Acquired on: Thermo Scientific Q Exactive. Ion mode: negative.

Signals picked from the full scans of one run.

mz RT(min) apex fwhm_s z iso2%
156.013 2.80 4.3e4 6 - -
222.936 2.80 3.9e4 15 - -
187.042 2.80 3.8e4 6 - -
164.139 2.81 7.6e4 10 - -
115.021 2.81 5.7e4 10 - -
157.871 2.81 5.3e4 16 - -
158.989 2.81 4.5e4 28 - -
162.042 2.81 3.6e4 8 - -
171.027 2.81 3.3e4 9 - -
104.021 2.82 2.8e5 18 - -
83.050 2.82 3.7e4 6 - -
165.038 2.83 8.8e4 19 - -
176.002 2.83 3.3e4 11 - -
182.921 2.84 4.1e4 17 - -
202.029 2.84 3.5e4 21 - -
190.044 2.85 4.9e4 13 - -
137.991 2.85 4.1e4 21 - -
155.035 2.85 3.4e4 22 - -
140.963 2.86 2.7e5 5 - -
155.874 2.86 2.5e5 22 - -
219.077 2.86 8.4e4 15 - -
159.869 2.86 4.0e4 21 - -
164.984 2.87 4.0e4 17 - -
299.006 2.87 3.3e4 20 - -
157.872 2.88 8.7e4 23 - -
141.070 2.89 2.7e5 10 - -
139.040 2.89 3.0e4 28 - -
246.981 2.90 6.6e4 14 - -
182.922 2.90 5.0e4 14 - -
164.042 2.90 4.3e4 18 - -
140.963 2.91 2.7e5 11 - -
217.999 2.91 1.2e5 9 - -
143.991 2.91 9.5e4 15 - -
160.935 2.91 9.5e4 16 - -
218.006 2.91 7.3e4 22 - -
243.103 2.91 6.7e4 9 - -
83.050 2.91 3.4e4 6 - -
88.040 2.92 1.7e5 17 - -
164.004 2.92 1.4e5 11 - -
138.860 2.92 1.0e5 26 - -
